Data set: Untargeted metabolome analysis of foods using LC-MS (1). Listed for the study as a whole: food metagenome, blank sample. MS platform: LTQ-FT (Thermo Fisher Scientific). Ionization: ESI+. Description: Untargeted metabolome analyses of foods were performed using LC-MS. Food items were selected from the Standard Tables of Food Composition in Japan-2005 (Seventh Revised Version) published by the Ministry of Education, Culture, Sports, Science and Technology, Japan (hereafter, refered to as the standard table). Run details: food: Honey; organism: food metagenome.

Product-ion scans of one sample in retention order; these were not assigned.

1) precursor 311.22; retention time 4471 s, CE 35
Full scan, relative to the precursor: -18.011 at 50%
strong (>30%): 293.164
medium (5-30%): 255.108 237.172 275.218

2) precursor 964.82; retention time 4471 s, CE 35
strong (>30%): 698.364 714.219 573.496 803.536 711.470 946.840
medium (5-30%): 947.531

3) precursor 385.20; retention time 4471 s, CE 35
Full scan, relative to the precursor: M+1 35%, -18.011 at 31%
strong (>30%): 367.326 297.140 294.943
medium (5-30%): 325.071 349.331 283.205 291.255 269.122 285.225 351.176

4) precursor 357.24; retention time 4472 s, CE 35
strong (>30%): 339.224
weak (<5%): 251.246 164.042 299.281

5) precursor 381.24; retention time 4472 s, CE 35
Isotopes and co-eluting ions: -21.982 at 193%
strong (>30%): 363.258
medium (5-30%): 364.308 298.245 291.233 339.813 339.088 349.345 233.295 335.248 179.102

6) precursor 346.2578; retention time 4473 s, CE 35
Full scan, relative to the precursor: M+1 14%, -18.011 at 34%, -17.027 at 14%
strong (>30%): 328.319 275.187 310.993
medium (5-30%): 244.039 235.127 189.080 233.222 181.024 249.065 314.367

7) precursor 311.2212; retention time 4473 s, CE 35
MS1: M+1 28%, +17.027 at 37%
strong (>30%): 293.124
medium (5-30%): 275.181 255.319 237.068

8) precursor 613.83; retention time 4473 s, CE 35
strong (>30%): 420.341 595.260 554.742 467.256 524.164 575.965
medium (5-30%): 487.107 236.282 449.298 577.322

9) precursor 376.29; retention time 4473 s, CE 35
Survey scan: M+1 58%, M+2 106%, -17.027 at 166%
strong (>30%): 358.185 341.118 359.209 326.924 286.133 112.980
medium (5-30%): 355.433 346.284 292.287 340.193

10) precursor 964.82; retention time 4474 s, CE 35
strong (>30%): 742.230 481.716 801.996
medium (5-30%): 645.305 805.181

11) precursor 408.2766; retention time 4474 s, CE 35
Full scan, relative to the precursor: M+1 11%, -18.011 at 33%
strong (>30%): 390.330 318.161
medium (5-30%): 372.440 355.167 391.392 247.198 373.157 265.037 348.682 233.172

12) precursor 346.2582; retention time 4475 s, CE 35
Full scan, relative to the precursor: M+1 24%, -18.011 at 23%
strong (>30%): 185.153 211.097 178.909 213.223 127.141 111.008 234.261 203.037 226.930
medium (5-30%): 136.960
